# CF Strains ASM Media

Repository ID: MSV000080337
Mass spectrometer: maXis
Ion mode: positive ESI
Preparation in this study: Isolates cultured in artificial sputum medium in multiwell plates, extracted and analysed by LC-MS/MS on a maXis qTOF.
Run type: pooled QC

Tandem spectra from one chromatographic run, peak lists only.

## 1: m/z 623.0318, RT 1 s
```text
270.9854|10
287.9444|17
289.9467|10
310.0035|12
311.9479|14
331.9623|8
413.9827|10
415.9669|10
455.9892|21
457.9866|11
474.3663|11
475.9954|20
476.9992|8
477.9899|44
518.6669|9
539.7742|8
540.0046|100
540.0806|10
541.0101|14
558.0126|32
559.0297|12
623.0325|75
```

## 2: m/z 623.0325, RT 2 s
```text
125.9907|14
127.0067|8
206.8610|8
226.9747|10
265.9435|9
285.9565|8
331.9514|18
353.9531|9
371.9739|9
393.9693|24
395.9654|9
413.9731|12
433.9870|13
455.9853|15
457.9803|12
475.9951|13
477.9881|35
540.0040|100
540.1157|13
558.0200|21
602.0248|11
623.0314|73
```

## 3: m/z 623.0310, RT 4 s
```text
125.9939|14
288.9335|22
331.9544|19
358.8308|16
371.9614|15
390.0502|15
393.9756|31
395.0362|14
415.9614|17
455.9867|23
456.0425|16
475.9980|31
477.9911|55
520.0034|15
540.0058|86
540.1116|15
541.0069|29
558.0159|45
559.0193|17
603.2628|14
621.1060|16
623.0342|100
```

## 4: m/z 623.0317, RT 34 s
```text
243.9473|15
269.9360|14
270.9821|14
274.9414|10
289.9416|9
291.9389|12
330.0142|10
331.9560|15
336.9402|12
353.9557|17
392.3898|12
393.9698|19
395.0206|11
395.9619|9
415.9742|37
455.9887|29
475.9931|25
477.9878|55
540.0067|95
541.0077|10
558.0132|26
623.0320|100
```

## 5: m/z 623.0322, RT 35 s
```text
184.9698|8
207.9863|8
309.9491|9
331.9507|10
351.9572|8
352.9439|9
363.1176|8
371.9765|8
393.9691|13
414.0948|9
415.9749|9
446.2139|8
455.9889|10
457.9794|15
458.9776|7
475.9957|12
477.9899|33
540.0085|63
541.0140|17
546.9197|7
558.0210|28
623.0303|100
```

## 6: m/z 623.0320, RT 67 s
```text
168.0047|9
186.9647|13
212.9200|8
243.9341|10
245.9532|8
287.9475|9
288.9976|10
331.9507|11
357.8560|8
393.9682|9
413.9735|9
415.9725|27
418.9057|8
476.0003|17
477.9913|20
513.2077|8
540.0067|46
540.0585|9
541.0046|10
558.0130|24
558.0580|13
623.0318|100
```

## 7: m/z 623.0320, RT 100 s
```text
184.9645|17
245.9372|13
267.9478|20
290.0017|19
290.9315|22
310.9006|14
311.9635|14
331.9472|15
374.0438|13
393.9695|22
413.9921|22
455.9984|13
456.9936|19
459.9869|14
475.9977|37
477.9898|43
540.0068|87
541.0110|15
558.0122|37
559.0316|14
602.0415|15
623.0294|100
```

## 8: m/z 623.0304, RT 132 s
```text
125.9939|17
226.9866|14
247.9369|15
252.9588|16
256.9504|13
267.9431|13
332.9507|13
353.9498|14
373.9635|13
393.9665|42
415.9827|48
455.9881|17
475.9936|18
477.9879|29
521.0052|13
539.7835|18
540.0088|100
540.1253|14
554.0690|13
558.0170|23
602.0153|15
623.0347|91
```

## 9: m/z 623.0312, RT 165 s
```text
120.0000|12
266.9330|14
266.9882|14
308.9350|12
311.9559|15
315.1414|11
349.9666|17
393.9694|55
395.9809|14
396.0758|13
413.9778|20
415.9771|13
455.9881|12
457.0193|12
460.8434|12
477.5796|12
477.9961|27
478.9817|16
540.0080|100
541.0056|30
558.0139|32
623.0309|79
```

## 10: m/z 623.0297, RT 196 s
```text
149.9510|17
211.0273|16
259.1122|17
267.9352|16
271.9330|18
301.0759|25
307.9558|18
331.9517|39
380.3979|16
391.0243|17
393.9651|34
413.9697|24
475.9927|23
476.9875|17
477.9938|80
486.2153|25
490.3750|18
499.0096|16
540.0076|100
540.0745|18
558.0276|48
623.0363|93
```

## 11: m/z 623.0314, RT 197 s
```text
248.9771|10
269.9390|10
309.8493|9
331.9535|17
351.9667|16
379.9521|9
393.9758|16
413.9751|15
455.9892|13
456.0465|9
456.8789|10
457.9909|16
475.9973|18
477.9838|22
478.3139|10
537.9745|9
540.0078|54
541.0121|11
558.0186|22
591.4421|9
621.4310|9
623.0335|100
```

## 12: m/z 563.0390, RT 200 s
```text
96.8701|2
116.0268|2
156.0064|3
244.7763|2
259.2722|2
271.0271|2
279.8192|2
287.9848|2
292.9479|2
293.0146|100
293.1358|2
294.0161|11
295.0095|11
305.7690|2
311.0288|5
312.0226|2
328.9964|2
344.9975|4
346.0007|2
347.0601|2
364.9568|2
467.0217|2
```

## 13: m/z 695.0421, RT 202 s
```text
156.0127|24
157.0112|7
158.0053|7
271.0313|100
272.0370|24
272.0795|6
273.0243|15
275.0385|7
293.0107|13
294.0107|7
351.8615|8
422.9152|8
425.0108|8
426.0236|7
579.0029|26
580.0042|14
581.0067|8
581.9935|6
597.0153|14
598.0108|21
599.0098|9
618.4885|6
```

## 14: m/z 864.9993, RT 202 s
```text
106.0606|21
147.0806|12
271.0330|13
293.0128|15
360.9754|13
378.9760|15
403.0217|12
443.9619|11
495.1057|14
520.9297|15
545.9440|16
593.9739|19
594.9802|100
596.9791|42
598.9796|16
599.0424|11
611.0069|16
612.9667|14
613.9990|22
618.9780|11
636.0024|12
697.9602|11
```

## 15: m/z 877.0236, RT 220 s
```text
133.9199|3
136.8410|3
156.0126|3
163.1679|3
196.0755|3
215.9446|3
280.0622|3
285.0228|4
287.0157|3
306.9557|2
307.0023|100
308.0056|36
309.0008|41
310.0032|7
310.0596|2
325.0129|4
328.9799|3
341.9841|2
347.8866|2
351.0453|3
400.0381|2
612.0206|4
```

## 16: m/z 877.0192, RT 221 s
```text
150.0533|7
248.9866|7
307.0024|100
307.0713|8
308.0080|9
308.0130|13
308.9991|54
309.7181|8
310.0110|13
319.2339|7
328.9892|11
473.0509|7
555.0990|8
580.4284|9
585.8767|7
585.9537|9
610.0634|7
612.7471|7
614.8696|8
628.8981|7
631.8777|8
637.1805|7
```

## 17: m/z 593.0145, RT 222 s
```text
117.8433|9
171.9598|10
179.0752|10
242.9389|10
307.0023|100
308.0037|20
309.0047|39
309.9337|8
318.9680|10
324.9745|8
325.0128|9
328.0276|8
330.9792|9
334.0167|12
415.0745|12
418.9389|8
446.8147|12
456.8859|9
466.9148|9
520.8698|9
522.7815|8
525.9724|8
```

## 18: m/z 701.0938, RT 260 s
```text
105.0680|2
254.1288|2
260.9330|2
272.1483|3
292.9617|2
311.0818|2
333.0627|62
334.0650|9
336.0613|2
351.0303|2
354.9106|3
355.0446|100
355.1174|2
356.0466|15
357.0417|6
361.2223|2
385.0483|4
426.0152|2
446.9994|2
659.1030|3
660.1080|9
681.0858|3
```

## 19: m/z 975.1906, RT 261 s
```text
148.1456|2
262.8728|2
311.1070|2
333.0627|16
334.0598|4
335.0580|2
355.0453|100
356.0477|18
356.1126|2
357.0435|9
358.0431|3
371.1732|3
385.0531|2
507.8678|2
659.1052|4
660.1006|2
661.0988|6
662.1039|3
663.0995|4
665.1163|5
665.7181|2
687.1158|2
```

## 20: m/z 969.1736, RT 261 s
```text
311.0818|21
311.1286|8
312.0861|13
313.0947|9
333.0688|13
355.0476|35
355.9937|7
356.0499|7
375.0821|6
399.3903|6
513.0779|14
525.5892|9
531.6633|8
659.0988|100
659.1694|8
660.1056|29
661.1057|18
662.9975|6
664.0626|8
682.0759|6
865.0594|6
891.9014|7
```

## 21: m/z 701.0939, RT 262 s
```text
311.0848|8
333.0641|52
334.0679|15
335.0642|7
343.0318|3
348.6581|3
351.2128|3
353.0219|3
354.9480|3
355.0447|100
356.0470|23
357.0495|7
412.9992|3
428.9908|3
552.9656|3
572.9056|3
585.0353|3
660.1044|3
661.0998|4
662.0969|4
664.1086|3
681.0803|6
```

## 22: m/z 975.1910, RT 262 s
```text
116.9128|3
259.8936|3
291.7449|3
311.0863|3
333.0637|17
333.1342|3
334.0702|7
335.0722|3
336.7759|3
351.7531|2
355.0448|100
355.1203|5
356.0475|21
359.0515|3
372.0200|2
373.0482|2
393.0121|3
660.1700|3
665.1140|4
669.1074|2
737.8216|2
815.5323|3
```

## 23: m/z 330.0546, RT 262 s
```text
132.0447|78
140.0147|69
177.0538|58
193.0145|86
212.0335|66
214.2711|100
219.0226|88
225.0771|98
294.1776|56
297.0485|78
305.1334|78
311.0876|91
322.8170|39
```

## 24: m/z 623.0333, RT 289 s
```text
206.9717|17
287.9445|16
291.9374|17
331.9528|20
371.9706|15
393.9711|25
395.9658|18
413.9772|19
415.9791|22
416.9589|18
455.9864|25
457.9884|22
458.9793|14
475.9937|22
476.0244|20
477.9895|22
533.3473|13
540.0087|100
541.0189|14
558.0189|49
559.0258|15
623.0344|88
```

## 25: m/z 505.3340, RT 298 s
```text
111.0413|16
115.0420|20
149.0150|13
189.0173|8
207.1101|13
208.8904|9
233.1407|9
262.9730|13
278.1794|11
294.9182|6
303.9785|6
308.8115|9
320.0412|14
320.9237|8
322.2105|13
341.2378|9
349.8547|10
354.0912|7
357.1201|9
384.9598|6
434.5219|5
505.3365|100
```

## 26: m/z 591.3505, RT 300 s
```text
91.0531|5
105.0715|2
117.0713|6
118.0700|2
141.0610|2
172.9935|2
177.9889|2
179.0861|3
197.9756|2
200.2055|2
205.1029|2
218.1082|3
223.0657|2
232.1219|2
233.1330|15
234.1331|4
278.1905|100
278.3175|2
279.1935|20
279.6931|2
419.2440|2
428.9911|2
```

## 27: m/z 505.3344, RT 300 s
```text
93.0466|6
131.0189|11
145.1080|7
222.9915|13
233.1375|8
257.9362|11
278.1874|21
280.2020|11
287.8771|11
313.1440|8
334.8200|11
336.9293|9
337.2067|6
346.9604|11
374.9090|8
381.0848|5
408.0937|12
487.7775|5
499.3077|7
502.0209|5
502.7516|6
505.3336|100
```

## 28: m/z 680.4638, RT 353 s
```text
245.0099|29
297.9951|33
322.0321|28
336.1168|26
337.1230|40
338.1273|55
341.0909|34
361.2301|31
368.2419|28
408.0657|29
442.8278|26
452.8310|34
525.6854|31
530.7153|30
549.1677|28
552.3165|28
566.1319|28
622.0353|30
634.3494|35
641.0105|28
667.0477|26
680.4628|100
```

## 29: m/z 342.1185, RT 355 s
```text
127.1683|11
184.0843|13
192.0935|11
241.1187|15
256.1009|11
258.0770|11
258.1026|12
268.0963|100
269.1034|35
270.1011|13
276.0899|15
286.1027|15
288.0343|11
298.0754|11
314.0875|20
316.0975|12
319.0892|26
326.0383|13
328.1037|21
333.1130|16
334.0883|13
339.1518|12
```

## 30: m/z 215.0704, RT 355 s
```text
103.0061|13
115.9607|12
123.0771|10
129.0741|15
135.0357|20
135.9126|13
140.0619|9
141.0612|15
146.0795|15
156.0825|15
161.0296|13
169.8524|18
184.0762|13
184.1127|93
185.1151|27
196.1152|19
200.1129|15
211.8863|18
212.0657|15
212.1050|100
213.1135|14
215.0665|16
```

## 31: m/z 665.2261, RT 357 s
```text
308.0884|5
314.1436|6
316.8199|6
327.2860|5
336.1194|15
337.1179|5
337.1626|5
342.2442|4
352.0938|100
353.0981|21
353.1637|5
354.0958|10
363.1704|5
372.0927|5
406.0800|7
448.0113|4
484.0219|4
489.6799|4
490.6569|5
503.9804|6
555.0709|4
608.3167|5
```

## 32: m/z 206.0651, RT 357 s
```text
110.1255|22
117.9835|49
121.0191|37
131.0233|29
135.1533|31
150.0679|32
156.0784|20
169.0964|38
172.0352|37
184.1138|100
184.1487|26
```

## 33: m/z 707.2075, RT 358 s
```text
184.0754|19
215.0049|5
258.0989|6
318.1694|9
334.0999|6
336.1201|100
336.1830|7
337.1258|31
338.1270|8
342.1158|6
381.0457|7
398.0939|57
407.0780|6
410.0634|6
416.1036|47
416.1501|6
417.0915|6
434.1029|7
464.0238|6
531.0811|7
533.9986|5
550.6260|6
```

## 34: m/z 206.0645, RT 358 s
```text
73.0051|27
74.0552|27
82.9776|26
85.0006|20
92.8971|14
96.9563|24
112.9851|22
124.0868|28
125.0853|25
128.0664|25
145.0672|15
179.1018|20
184.1124|100
185.1194|34
```

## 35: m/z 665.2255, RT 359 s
```text
82.9458|13
187.1498|12
202.1028|11
250.2336|11
252.1680|13
284.1790|16
336.1205|41
336.1890|9
337.1209|12
352.0968|100
353.0987|43
354.0954|17
363.2047|9
424.0728|11
455.0118|11
512.9426|9
521.9681|10
530.5731|10
595.1517|9
597.4865|14
608.9890|14
622.0182|13
```

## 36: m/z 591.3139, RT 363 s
```text
80.0566|17
88.9958|14
105.0679|24
115.0417|16
116.9192|13
129.1008|13
145.0072|13
155.0841|13
169.0266|13
181.1291|14
233.1317|15
234.1327|14
278.1869|94
323.1526|16
334.0925|14
336.1195|100
336.1690|21
337.1283|35
406.0724|30
479.9848|14
528.3586|14
545.3529|17
```

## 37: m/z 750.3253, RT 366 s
```text
115.0354|11
120.9667|9
182.9502|9
184.0699|8
203.0901|11
308.1058|7
335.8717|12
336.1192|100
337.1211|22
338.1159|7
354.1356|12
374.0470|7
417.2273|13
437.1891|9
438.2295|10
439.2162|8
463.2576|7
467.0174|7
585.1456|9
643.0647|9
658.7557|8
727.0297|8
```

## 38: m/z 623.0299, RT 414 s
```text
246.9301|14
261.0967|13
293.2101|14
310.9247|14
331.9448|14
333.9510|17
352.9529|17
355.8510|15
413.9751|27
415.9768|38
455.9875|16
456.7008|16
461.4113|16
475.9922|16
477.9874|50
513.2531|16
540.0054|68
553.3676|16
558.0211|32
559.0204|19
620.8435|22
623.0317|100
```

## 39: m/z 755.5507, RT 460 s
```text
107.9628|7
117.0893|10
124.9920|5
142.0758|6
143.9395|9
145.9978|5
164.0133|6
171.1111|6
184.0730|100
185.0727|15
187.1472|5
280.2588|7
287.1593|5
289.1367|5
370.7333|7
455.2624|5
496.3453|6
570.5155|5
591.5319|5
603.2392|5
613.4716|6
753.5695|5
```

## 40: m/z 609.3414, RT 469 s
```text
87.0454|11
113.0996|12
184.0657|9
242.3016|11
264.8918|8
271.2678|8
297.2412|13
311.2657|9
312.1571|6
318.9083|9
371.1742|8
373.2029|13
425.4094|8
452.9038|11
455.6959|9
459.3398|8
491.0328|8
507.4124|7
545.5134|8
575.3125|8
589.9852|8
609.3437|100
```

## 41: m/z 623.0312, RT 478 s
```text
156.0734|25
253.9829|22
264.2635|19
269.9358|19
282.2719|33
283.2680|23
290.9224|18
393.9753|18
395.9611|18
413.9769|23
415.9841|18
455.9872|47
469.2667|18
475.9920|36
477.4927|20
478.9894|18
540.0024|100
558.0133|24
567.3331|19
619.4640|18
620.4415|52
623.0355|54
```

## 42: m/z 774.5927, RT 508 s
```text
98.9869|11
119.0897|9
160.0499|10
161.0094|11
179.9810|10
184.0412|11
184.0733|100
185.0803|18
256.8109|10
264.2384|14
264.2766|10
301.2055|9
364.0923|10
465.3531|13
483.1836|10
577.5598|10
591.5522|12
601.5125|10
603.5326|12
631.5757|9
632.5589|17
766.5692|11
```

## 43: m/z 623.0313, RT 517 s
```text
74.0705|28
151.0728|21
208.9217|23
227.9850|24
237.1120|24
245.9315|22
264.2674|41
289.9920|25
293.0806|21
331.9604|23
396.3686|25
410.3169|22
413.9762|44
455.9881|54
475.9846|55
477.9969|57
539.8574|23
540.0024|66
541.0194|22
558.0212|36
604.6060|25
623.0298|100
```

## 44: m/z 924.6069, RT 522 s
```text
161.0442|12
162.0792|12
168.0690|13
184.0784|11
280.9807|13
313.2701|11
319.1236|11
337.2717|28
337.8963|12
382.9957|12
467.2619|12
591.5313|15
592.5316|16
762.5324|12
811.5851|10
841.0056|11
844.6008|11
863.5447|12
917.8389|10
921.9144|12
922.0133|100
923.0013|43
```

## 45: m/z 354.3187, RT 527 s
```text
82.0611|11
88.0253|9
99.0659|15
104.1145|13
124.9979|30
129.0693|11
130.0744|4
169.1016|10
184.0732|100
185.0724|8
209.9833|16
236.2374|11
239.2350|10
264.2672|40
265.2639|9
266.2677|8
267.2807|7
324.3224|13
336.3237|7
```

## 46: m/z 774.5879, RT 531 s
```text
184.0738|100
185.0739|10
224.9430|11
264.2638|10
304.0788|11
311.3280|10
357.2626|15
387.2798|10
392.3622|11
433.2877|10
481.4149|10
563.5521|10
574.5452|11
599.4998|10
619.5667|10
629.5614|12
633.5720|13
642.9745|11
662.6445|10
756.5623|10
771.5222|13
772.5963|11
```

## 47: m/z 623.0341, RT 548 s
```text
108.0123|27
147.0589|29
167.9973|23
233.0011|29
237.2470|25
253.2774|25
264.2683|65
282.2787|31
283.2818|27
289.9485|31
415.9778|35
416.9726|25
457.9742|43
475.9953|35
477.9956|24
518.5226|27
540.0068|47
558.0143|49
575.6071|25
585.1945|26
589.2504|25
623.0314|100
```

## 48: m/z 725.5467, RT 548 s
```text
86.0983|18
146.9818|22
184.0742|100
185.0759|20
186.0759|14
221.2230|12
338.3650|14
367.3042|13
447.4033|13
459.0663|13
542.5015|13
542.5450|15
551.3267|18
580.5245|20
605.5480|14
608.3796|15
667.4894|13
685.2106|12
685.4370|53
686.3663|13
686.4311|25
687.4321|13
```

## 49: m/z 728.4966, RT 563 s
```text
95.0846|12
117.0928|35
145.0986|14
157.1028|23
184.0737|61
184.1033|13
186.1252|27
215.1497|12
233.1732|17
261.1696|12
280.2810|14
291.2331|12
302.2139|12
337.2816|15
351.2173|12
589.5176|30
591.5351|100
592.5451|21
668.4935|21
685.4354|49
686.4351|28
728.4953|25
```

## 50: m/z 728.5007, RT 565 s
```text
117.0936|20
157.0995|14
175.1296|12
184.0735|79
186.1261|14
215.1422|12
233.1763|17
244.1609|15
313.2814|22
389.2515|12
589.5155|60
590.5195|25
591.5330|100
657.2575|11
685.0026|12
685.4340|39
685.4940|17
686.4329|30
725.5007|14
725.5433|12
726.5620|15
728.5016|19
```

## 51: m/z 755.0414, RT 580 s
```text
87.0462|6
98.9117|7
117.0894|14
118.0895|6
146.9851|9
157.1060|6
164.0070|11
184.0737|100
186.1240|12
200.8305|6
204.1544|6
270.7043|7
273.1880|7
302.2067|6
418.7927|7
444.8340|7
447.2899|6
613.5469|7
697.4747|6
740.3788|7
752.5130|7
753.5100|15
```

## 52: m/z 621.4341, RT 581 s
```text
149.1321|23
157.1189|26
165.0859|22
215.1634|83
218.9317|21
236.2334|21
264.1801|27
264.2694|100
264.3190|22
265.2702|29
282.2849|21
282.3203|22
364.0542|25
487.3302|22
520.3441|22
540.0125|28
586.5920|26
604.5970|31
605.6145|41
619.2803|21
619.3688|52
619.6019|34
```

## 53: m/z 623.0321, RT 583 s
```text
164.9245|13
177.1675|12
264.2706|100
265.2728|41
282.2809|34
292.1421|12
341.3658|19
359.2036|13
365.0251|13
489.7062|13
540.0046|13
558.0064|13
586.5864|22
604.6122|42
605.6051|27
606.6105|12
614.3866|12
619.6205|12
620.3720|20
621.3776|13
621.4218|17
623.0284|50
```

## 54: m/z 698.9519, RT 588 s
```text
87.0448|45
99.0779|13
101.0944|15
137.8522|14
184.0729|54
200.1216|22
203.1283|35
229.1460|18
258.1632|13
287.1863|14
320.2155|13
335.2569|14
337.2844|15
417.2477|20
462.3005|15
561.4932|15
562.5008|14
600.5034|15
602.5120|13
603.5370|18
695.9823|15
698.9522|100
```

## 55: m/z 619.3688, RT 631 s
```text
243.9437|24
252.2722|31
264.2678|100
268.3115|30
282.2787|39
289.9956|27
292.3225|24
297.0349|24
310.0036|23
311.0124|23
331.9610|27
337.3673|27
415.9733|36
457.3384|30
477.9940|25
540.0031|47
554.5141|23
559.5119|24
572.8297|24
616.5895|34
617.5851|35
619.3674|93
```

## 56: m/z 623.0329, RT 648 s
```text
87.0415|32
106.9756|33
109.1059|36
109.1474|44
145.0864|32
211.1980|34
252.2732|34
264.2671|98
265.2695|100
310.3083|34
329.9637|38
393.9902|33
415.9685|68
475.9860|42
479.0191|32
540.0135|54
574.3550|31
602.0140|62
620.3701|52
620.4294|32
621.4158|50
623.0320|72
```

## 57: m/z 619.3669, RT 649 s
```text
109.1183|20
168.0744|17
207.9863|20
227.2115|16
264.2663|100
268.9278|16
269.2441|17
282.2807|41
283.2549|16
307.9560|20
372.9485|17
417.9669|17
423.4426|23
455.3171|16
540.0118|19
541.0208|19
558.0021|43
559.5541|16
579.4810|16
604.6060|19
616.3690|16
619.3701|100
```

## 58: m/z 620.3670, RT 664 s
```text
182.0264|45
207.0983|32
243.1524|39
252.2694|38
254.8294|39
263.2530|34
264.2687|84
265.2518|33
265.2791|57
266.2805|30
282.2798|61
314.9296|30
319.0669|39
572.8813|30
580.9454|30
602.5786|53
613.7263|39
617.4933|30
617.9045|33
618.4210|36
618.5802|40
620.3757|100
```

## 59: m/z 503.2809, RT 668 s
```text
80.9537|18
161.1326|11
209.1170|15
243.9403|11
247.1673|13
260.2460|16
317.2019|16
341.1820|16
369.1878|19
399.2368|21
411.2756|10
441.5019|13
443.1239|12
445.2396|10
457.3123|11
461.2614|14
495.1801|11
500.3824|16
501.2899|12
501.3314|15
501.5081|14
503.2790|100
```

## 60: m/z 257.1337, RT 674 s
```text
101.0401|9
105.0433|12
109.1056|11
116.0523|10
120.0631|9
129.0601|13
133.0492|9
145.0550|10
146.0605|53
147.0682|37
148.1235|11
159.0901|13
162.0599|13
173.1082|11
175.0638|100
186.0551|25
187.0534|10
188.0741|21
189.0737|11
200.1038|11
207.0494|9
216.1020|11
```

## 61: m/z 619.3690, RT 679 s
```text
109.1063|14
121.1003|12
133.9894|14
139.1463|14
171.1897|12
198.0855|12
262.2534|16
264.2682|34
280.2686|14
281.1056|13
282.2872|15
311.3012|16
337.0128|15
340.3618|12
378.1931|12
475.9924|12
485.3589|12
540.0015|13
572.2136|13
616.5589|16
617.5836|20
619.3729|100
```

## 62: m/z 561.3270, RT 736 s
```text
109.0520|11
127.1100|9
158.9778|11
222.9769|11
264.2739|9
281.2948|15
282.2845|14
301.0227|11
309.3324|9
336.1530|9
399.2360|16
424.4828|14
438.2928|12
469.3238|11
497.0013|10
515.3182|10
516.3134|16
554.8613|9
558.5713|11
559.3820|100
559.5207|33
561.3271|75
```

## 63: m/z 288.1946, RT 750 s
```text
120.0912|15
121.0406|14
146.0611|17
147.0655|12
147.0848|14
158.0613|10
162.0545|11
174.0560|11
174.0927|14
174.8725|13
175.0629|100
176.0663|20
186.0536|76
188.0699|15
200.0742|26
202.0850|13
203.0838|15
244.1664|15
249.1332|16
286.1836|16
286.2140|11
288.1919|80
```
